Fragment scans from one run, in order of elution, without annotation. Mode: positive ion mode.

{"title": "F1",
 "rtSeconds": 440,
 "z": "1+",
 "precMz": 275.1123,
 "MZ": [257.152, 257.116, 247.110, 243.113, 215.107, 187.111, 147.115],
 "i": [1000, 288, 320, 298, 616, 276, 309]}

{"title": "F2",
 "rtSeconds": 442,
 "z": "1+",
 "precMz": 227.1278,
 "MZ": [207.067],
 "i": [1000]}

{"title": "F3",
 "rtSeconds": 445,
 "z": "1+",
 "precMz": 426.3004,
 "MZ": [426.302, 337.251, 319.240, 295.238, 241.194, 239.179, 227.178, 227.142, 225.162, 213.163, 209.131, 199.147, 172.096, 90.054],
 "i": [943, 1000, 457, 76, 86, 65, 106, 126, 50, 94, 87, 69, 141, 217]}

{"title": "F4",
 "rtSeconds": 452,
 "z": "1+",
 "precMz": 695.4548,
 "MZ": [695.453],
 "i": [1000]}

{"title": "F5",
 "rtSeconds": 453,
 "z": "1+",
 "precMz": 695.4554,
 "MZ": [695.452],
 "i": [1000]}

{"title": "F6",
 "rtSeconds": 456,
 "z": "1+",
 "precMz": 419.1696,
 "MZ": [407.997, 404.108, 401.246, 389.083, 379.705, 355.116, 343.061, 313.106, 309.110, 281.080, 271.095, 225.183, 210.837, 180.101, 166.210, 155.010, 70.068, 66.925, 63.075, 61.932, 54.023, 52.059],
 "i": [113, 69, 45, 58, 30, 1000, 34, 499, 132, 65, 156, 37, 31, 36, 25, 71, 26, 26, 32, 36, 26, 26]}

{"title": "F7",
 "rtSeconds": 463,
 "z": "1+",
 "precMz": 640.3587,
 "MZ": [608.343, 602.994, 595.313, 566.276, 561.262, 515.299, 515.234, 497.257, 483.207, 465.234, 441.239, 441.191, 437.367, 423.225, 372.180, 358.166, 340.154, 326.138, 316.155, 308.807, 308.204, 284.127, 275.790, 253.113, 238.107, 224.754, 194.117, 189.081, 183.120, 182.117, 166.086, 150.092, 90.009],
 "i": [275, 123, 139, 245, 114, 282, 769, 241, 258, 324, 571, 1000, 194, 325, 994, 321, 396, 130, 296, 110, 205, 250, 106, 107, 449, 125, 626, 132, 214, 610, 255, 124, 109]}

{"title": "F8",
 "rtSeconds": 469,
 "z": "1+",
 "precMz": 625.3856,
 "MZ": [625.384, 500.300, 499.297, 498.295, 375.217, 374.214, 373.211],
 "i": [277, 1000, 407, 79, 179, 201, 87]}

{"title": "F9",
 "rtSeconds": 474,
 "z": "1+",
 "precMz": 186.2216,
 "MZ": [186.221, 186.042],
 "i": [1000, 18]}

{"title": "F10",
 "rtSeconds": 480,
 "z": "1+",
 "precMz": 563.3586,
 "MZ": [439.281, 438.273, 314.198, 313.190],
 "i": [261, 235, 1000, 378]}

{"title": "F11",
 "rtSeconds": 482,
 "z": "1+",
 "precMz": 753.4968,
 "MZ": [753.663, 753.611, 753.494],
 "i": [39, 37, 1000]}

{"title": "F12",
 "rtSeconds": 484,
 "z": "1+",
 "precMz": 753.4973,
 "MZ": [753.494],
 "i": [1000]}

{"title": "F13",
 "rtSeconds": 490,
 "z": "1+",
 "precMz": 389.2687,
 "MZ": [389.274, 384.000, 371.257, 357.151, 353.247, 335.236, 325.252, 317.225, 311.199, 307.240, 307.171, 295.203, 275.200, 257.188, 243.174, 231.174, 229.158, 225.163, 213.163, 211.148, 177.127, 175.111, 165.127, 161.062, 147.116, 127.075, 123.080, 109.064, 97.064],
 "i": [513, 73, 1000, 102, 714, 423, 116, 79, 49, 65, 42, 42, 61, 60, 46, 51, 48, 46, 48, 46, 73, 46, 63, 163, 86, 56, 57, 279, 311]}

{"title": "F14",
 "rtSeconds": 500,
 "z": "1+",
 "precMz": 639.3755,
 "MZ": [639.370, 351.190, 333.180, 319.164, 309.179, 307.201, 305.185, 301.154, 291.169, 208.096, 182.117, 166.086],
 "i": [21, 41, 208, 33, 23, 29, 50, 89, 1000, 258, 33, 98]}

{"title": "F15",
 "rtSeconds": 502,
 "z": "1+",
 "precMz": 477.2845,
 "MZ": [477.285, 448.201, 445.240, 382.247, 365.244, 361.716, 276.193, 274.912, 268.083],
 "i": [1000, 30, 39, 28, 26, 27, 31, 31, 23]}

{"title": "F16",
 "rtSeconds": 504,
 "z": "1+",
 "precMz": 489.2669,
 "MZ": [489.335, 489.266],
 "i": [121, 1000]}

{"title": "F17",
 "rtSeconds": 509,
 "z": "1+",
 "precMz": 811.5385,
 "MZ": [811.723, 811.667, 811.536],
 "i": [32, 34, 1000]}

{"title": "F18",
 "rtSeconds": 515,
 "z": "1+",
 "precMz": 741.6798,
 "MZ": [373.174, 268.263, 216.259, 215.256, 214.252, 198.179],
 "i": [39, 41, 108, 440, 1000, 22]}

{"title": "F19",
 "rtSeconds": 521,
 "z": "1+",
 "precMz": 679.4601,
 "MZ": [679.601, 679.557, 679.457],
 "i": [27, 30, 1000]}

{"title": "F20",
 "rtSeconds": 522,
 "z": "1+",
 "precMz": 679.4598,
 "MZ": [679.458],
 "i": [1000]}

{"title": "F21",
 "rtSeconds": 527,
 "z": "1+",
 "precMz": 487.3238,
 "MZ": [487.322, 445.276],
 "i": [1000, 6]}

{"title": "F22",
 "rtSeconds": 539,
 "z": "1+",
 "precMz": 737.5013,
 "MZ": [737.500],
 "i": [1000]}

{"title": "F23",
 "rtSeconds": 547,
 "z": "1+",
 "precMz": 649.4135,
 "MZ": [649.411],
 "i": [1000]}

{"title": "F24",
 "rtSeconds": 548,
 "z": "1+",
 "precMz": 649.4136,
 "MZ": [649.411],
 "i": [1000]}

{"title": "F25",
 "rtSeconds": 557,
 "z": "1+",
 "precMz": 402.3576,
 "MZ": [402.353, 283.262],
 "i": [141, 1000]}

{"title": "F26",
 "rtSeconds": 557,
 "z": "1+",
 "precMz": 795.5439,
 "MZ": [795.541, 672.435],
 "i": [1000, 6]}

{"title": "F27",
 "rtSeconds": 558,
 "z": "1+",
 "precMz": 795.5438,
 "MZ": [795.541],
 "i": [1000]}

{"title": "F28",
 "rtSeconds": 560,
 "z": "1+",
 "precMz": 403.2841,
 "MZ": [403.288, 385.273, 371.258, 367.261, 353.246, 335.236, 325.249, 317.224, 314.737, 307.240, 303.231, 284.265, 277.218, 277.193, 275.197, 257.189, 243.174, 231.172, 229.158, 227.144, 225.165, 223.148, 211.148, 203.181, 200.876, 182.835, 177.127, 163.113, 159.117, 136.834, 123.080, 121.065, 109.064, 97.064, 72.941, 64.021],
 "i": [614, 1000, 59, 172, 694, 654, 168, 109, 54, 80, 64, 77, 44, 45, 41, 72, 91, 42, 124, 44, 78, 40, 62, 38, 47, 40, 154, 43, 44, 40, 107, 63, 340, 266, 38, 40]}

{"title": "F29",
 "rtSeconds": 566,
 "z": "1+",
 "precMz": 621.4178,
 "MZ": [621.417, 620.367],
 "i": [1000, 279]}

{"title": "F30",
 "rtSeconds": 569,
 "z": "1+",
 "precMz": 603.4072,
 "MZ": [603.405, 561.360],
 "i": [1000, 5]}

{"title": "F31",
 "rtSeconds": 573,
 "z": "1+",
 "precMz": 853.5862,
 "MZ": [853.583],
 "i": [1000]}

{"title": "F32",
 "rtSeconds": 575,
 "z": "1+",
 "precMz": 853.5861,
 "MZ": [853.786, 853.720, 853.582],
 "i": [35, 33, 1000]}

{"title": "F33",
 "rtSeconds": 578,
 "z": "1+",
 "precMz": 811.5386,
 "MZ": [811.535, 809.521],
 "i": [1000, 13]}

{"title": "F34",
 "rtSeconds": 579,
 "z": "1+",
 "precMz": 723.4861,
 "MZ": [723.484, 722.434],
 "i": [1000, 25]}

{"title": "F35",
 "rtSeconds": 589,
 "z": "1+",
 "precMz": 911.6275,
 "MZ": [911.848, 911.777, 911.623],
 "i": [34, 31, 1000]}

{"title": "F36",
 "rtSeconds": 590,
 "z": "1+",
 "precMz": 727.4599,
 "MZ": [727.457],
 "i": [1000]}

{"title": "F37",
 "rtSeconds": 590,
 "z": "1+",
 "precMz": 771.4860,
 "MZ": [771.482],
 "i": [1000]}

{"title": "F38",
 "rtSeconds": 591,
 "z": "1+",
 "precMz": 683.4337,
 "MZ": [683.431],
 "i": [1000]}

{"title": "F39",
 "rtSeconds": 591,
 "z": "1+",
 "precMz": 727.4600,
 "MZ": [727.457],
 "i": [1000]}

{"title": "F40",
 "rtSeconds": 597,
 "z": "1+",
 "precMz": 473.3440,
 "MZ": [473.357, 473.256, 473.224, 473.187],
 "i": [1000, 140, 83, 29]}

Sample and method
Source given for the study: environmental samples
MS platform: LTQ Orbitrap Elite
Sample: material: seawater or river water; latitude and longitude as deposited: 32.55 N, 117.08 W; setting: river water (Tijuana River); method: LC-MS/MS positive mode, LTQ Orbitrap Elite; extract: PPL solid-phase extraction; site: Tijuana River
Project: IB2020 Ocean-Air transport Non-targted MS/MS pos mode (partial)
